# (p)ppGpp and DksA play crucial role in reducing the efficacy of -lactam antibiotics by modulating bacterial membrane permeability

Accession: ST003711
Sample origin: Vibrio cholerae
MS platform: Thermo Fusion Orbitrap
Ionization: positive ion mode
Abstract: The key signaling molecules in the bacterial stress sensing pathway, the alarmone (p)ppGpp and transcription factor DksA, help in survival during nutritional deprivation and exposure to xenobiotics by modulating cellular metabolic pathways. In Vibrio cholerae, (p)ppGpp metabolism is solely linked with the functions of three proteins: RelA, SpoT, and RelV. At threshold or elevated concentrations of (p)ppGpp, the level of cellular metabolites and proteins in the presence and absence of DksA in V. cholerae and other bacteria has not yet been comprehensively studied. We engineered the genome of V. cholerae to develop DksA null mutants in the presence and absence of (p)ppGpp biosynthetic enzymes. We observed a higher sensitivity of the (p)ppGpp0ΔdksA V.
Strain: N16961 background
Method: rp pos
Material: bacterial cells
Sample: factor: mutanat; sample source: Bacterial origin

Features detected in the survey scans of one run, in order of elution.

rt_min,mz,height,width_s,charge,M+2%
2.46,386.0853,9.2e3,7,-,-
2.46,543.0658,7.8e3,9,-,-
2.46,578.0346,6.7e3,9,-,-
2.46,470.1149,6.4e3,11,-,-
2.46,571.0842,5.9e3,9,-,-
2.46,133.0496,5.9e3,11,-,-
2.46,97.0077,5.5e3,108,-,-
2.46,189.1121,4.8e3,12,-,-
2.46,365.0231,4.7e3,14,-,-
2.46,268.0558,4.7e3,9,-,-
2.46,382.0528,4.2e3,9,-,-
2.46,483.2681,3.3e3,11,-,-
2.49,426.1508,3.1e4,11,1,-
2.49,448.1326,2.4e4,7,-,-
2.49,343.9939,1.9e4,14,-,-
2.49,315.0404,1.7e4,12,-,-
2.49,533.1104,1.5e4,12,-,-
2.49,609.0928,1.0e4,16,-,-
2.49,363.1553,9.8e3,7,-,-
2.49,771.1631,8.1e3,9,-,-
2.49,631.0757,7.6e3,12,-,-
2.49,579.0427,7.4e3,11,-,-
2.49,289.0408,5.0e3,14,-,-
2.49,175.1118,3.1e3,18,-,-
2.52,283.0328,2.6e4,14,-,-
2.52,383.0335,1.0e4,14,-,-
2.52,147.0441,7.9e3,11,-,-
2.52,557.1215,6.6e3,11,-,-
2.52,223.1603,5.7e3,25,-,-
2.55,246.1449,2.0e4,9,-,-
2.55,245.1861,5.3e3,7,-,-
2.55,387.0178,4.7e3,14,-,-
2.55,251.2370,4.0e3,39,-,-
2.58,406.3528,2.7e4,9,-,-
2.58,130.9652,1.3e4,25,-,-
2.58,141.0910,1.0e4,30,-,-
2.58,281.2476,6.9e3,126,-,-
2.58,275.1603,4.2e3,11,-,-
2.58,146.0812,4.1e3,23,-,-
2.58,630.0710,3.9e3,30,-,-
2.58,193.0288,3.4e3,9,-,-
2.61,86.1047,5.5e3,156,-,-
2.61,394.3471,5.1e3,145,-,-
2.64,375.0952,1.4e4,186,-,-
2.64,99.0442,8.7e3,96,-,-
2.64,265.2527,7.1e3,159,-,-
2.64,113.0234,5.2e3,34,-,-
2.64,143.0816,3.9e3,21,-,-
2.64,255.1955,3.4e3,14,-,-
2.67,148.9758,3.1e4,21,-,-
2.67,143.1180,6.2e3,9,-,-
2.67,383.1677,5.0e3,11,-,-
2.67,464.1311,4.7e3,12,-,-
2.67,189.1637,3.8e3,12,-,-
2.70,149.9611,2.8e4,152,-,-
2.70,118.9427,2.4e4,122,-,-
2.70,86.9929,1.3e4,138,-,-
2.70,77.0599,8.4e3,147,-,-
2.70,90.9478,8.2e3,117,-,-
2.70,156.1464,6.8e3,179,-,-
2.70,107.0009,6.0e3,30,-,-
2.70,136.1050,5.9e3,182,-,-
2.70,131.0704,5.0e3,161,-,-
2.70,155.0703,4.4e3,16,-,-
2.70,404.1273,4.1e3,18,-,-
2.70,117.1023,4.1e3,21,-,-
2.70,107.9506,3.9e3,32,-,-
2.70,112.0758,3.3e3,11,-,-
2.70,143.0340,2.8e3,11,-,-
2.70,151.9746,2.8e3,9,-,-
2.73,260.1969,9.0e3,11,-,-
2.73,223.1601,6.8e3,9,-,-
2.73,225.0430,6.1e3,149,-,-
2.73,129.0546,5.6e3,43,-,-
2.73,274.1762,4.6e3,12,-,-
2.73,272.2666,4.6e3,14,-,-
2.73,153.0544,4.1e3,46,-,-
2.73,302.1721,3.5e3,12,-,-
2.73,100.0758,3.4e3,14,-,-
2.73,163.0390,3.3e3,27,-,-
2.73,428.3818,2.9e3,14,-,-
2.76,219.1339,3.4e4,11,-,-
2.76,185.1649,7.1e3,12,-,-
2.76,93.0128,5.5e3,90,-,-
2.76,250.1883,3.1e3,21,-,-
2.76,124.1203,2.9e3,12,-,-
2.79,161.9696,3.7e3,9,-,-
2.82,154.0839,3.6e4,9,-,-
2.82,392.3371,2.3e4,9,1,-
2.82,418.3163,2.0e4,9,-,-
2.82,364.2694,1.2e4,7,-,-
2.82,245.1860,1.0e4,7,-,-
2.82,576.2148,8.6e3,7,-,-
2.82,348.3109,8.3e3,7,-,-
2.82,260.1606,7.4e3,9,-,-
2.82,247.1288,7.2e3,14,-,-
2.82,348.2744,6.5e3,7,-,-
2.82,373.0808,5.4e3,25,-,-
2.82,175.1481,5.1e3,76,-,-
2.82,288.1554,4.9e3,14,-,-
2.82,237.1844,4.3e3,23,-,-
2.82,206.0668,3.8e3,19,-,-
2.82,136.1203,3.1e3,32,-,-
2.85,369.3517,7.7e3,34,-,-
2.85,375.1015,6.2e3,81,-,-
2.85,469.0990,5.2e3,83,-,-
2.85,431.0859,4.9e3,87,-,-
2.85,323.0639,4.8e3,14,-,-
2.88,233.1496,1.4e4,9,-,-
2.88,167.1067,1.2e4,179,-,-
2.88,615.1548,9.6e3,23,-,-
2.88,317.1821,5.6e3,11,-,-
2.88,173.0802,4.6e3,14,-,-
2.88,280.0967,2.9e3,32,-,-
2.91,384.1878,7.2e3,11,-,-
2.91,285.2425,4.6e3,103,-,-
2.91,106.0042,4.3e3,50,-,-
2.91,202.0710,3.7e3,9,-,-
2.91,144.1101,3.2e3,11,-,-
2.91,139.0390,3.0e3,11,-,-
2.94,213.1234,5.2e3,46,-,-
2.94,241.2527,4.7e3,69,-,-
2.94,207.2107,4.0e3,30,-,-
2.97,141.0908,1.1e4,12,-,-
2.97,91.0391,8.2e3,193,-,-
2.97,223.1693,6.1e3,175,-,-
2.97,359.3156,4.5e3,27,-,-
3.00,225.0605,2.4e4,175,-,-
3.00,257.2475,2.2e4,186,1,-
3.00,135.0805,2.1e4,218,-,-
3.00,281.0744,2.1e4,14,-,-
3.00,157.0472,2.0e4,9,-,-
3.00,122.0682,8.8e3,186,-,-
3.00,372.3191,8.1e3,34,-,-
3.00,239.2370,7.9e3,152,-,-
3.00,181.1223,7.7e3,129,-,-
3.00,151.1482,7.2e3,78,-,-
3.00,193.0288,5.3e3,53,-,-
3.00,594.1580,5.0e3,35,-,-
3.00,234.9517,4.4e3,44,-,-
3.00,175.1329,4.4e3,89,-,-
3.00,164.0567,4.0e3,9,-,-
3.03,130.9652,1.5e4,27,-,-
3.03,107.0009,4.2e3,11,-,-
3.03,118.0944,4.2e3,30,-,-
3.03,520.1394,3.6e3,37,-,-
3.03,151.0088,3.1e3,14,-,-
3.03,155.1341,3.0e3,11,-,-
3.03,91.0543,2.8e3,25,-,-
3.03,181.0287,2.4e3,9,-,-
3.06,177.1638,9.2e3,511,-,-
3.06,223.1601,6.0e3,23,-,-
3.06,301.0587,5.2e3,48,-,-
3.06,165.1275,4.6e3,60,-,-
3.06,319.0625,4.5e3,7,-,-
3.06,70.0653,4.2e3,34,-,-
3.06,205.1223,3.8e3,27,-,-
3.06,289.2375,3.2e3,11,-,-
3.08,120.9809,2.3e4,138,-,-
3.08,298.0820,2.0e4,191,-,-
3.08,265.0853,2.0e4,9,-,-
3.08,141.0910,9.2e3,25,-,-
3.08,657.1236,8.6e3,14,-,-
3.08,189.0006,7.3e3,67,-,-
3.08,225.1851,5.3e3,74,-,-
3.08,253.2526,5.0e3,83,-,-
3.08,83.0493,3.6e3,58,-,-
3.08,405.1246,3.0e3,9,-,-
3.11,308.0812,3.3e4,23,2,-
3.11,148.9758,3.2e4,14,-,-
3.11,635.1415,2.3e4,23,-,-
3.11,375.1877,1.1e4,12,-,-
3.11,278.1169,8.1e3,7,-,-
3.11,326.0568,7.0e3,18,-,-
3.11,637.1174,7.0e3,21,-,-
3.11,248.0765,6.8e3,11,-,-
3.11,711.1267,6.2e3,7,-,-
3.11,651.1065,5.4e3,19,-,-
3.11,172.1414,3.9e3,9,-,-
3.11,158.1257,3.7e3,32,-,-
3.11,270.2509,3.3e3,18,-,-
3.14,133.1013,9.9e3,269,-,-
3.14,209.1900,9.9e3,60,-,-
3.14,421.3223,6.7e3,57,-,-
3.14,241.2050,4.8e3,64,-,-
3.14,251.2006,4.5e3,39,-,-
3.14,139.1392,4.2e3,18,-,-
3.14,139.0503,4.1e3,39,-,-
3.14,389.2143,3.8e3,9,-,-
3.14,428.3816,3.2e3,27,-,-
3.14,257.2112,3.1e3,9,-,-
3.14,141.0547,3.1e3,16,-,-
3.14,256.1600,3.1e3,12,-,-
3.14,158.0812,2.6e3,14,-,-
3.17,220.0638,3.8e4,11,-,-
3.17,313.1143,1.1e4,16,-,-
3.17,255.1721,6.9e3,55,-,-
3.17,227.1643,5.2e3,48,-,-
3.17,236.2091,4.0e3,34,-,-
3.20,199.2056,1.3e4,207,-,-
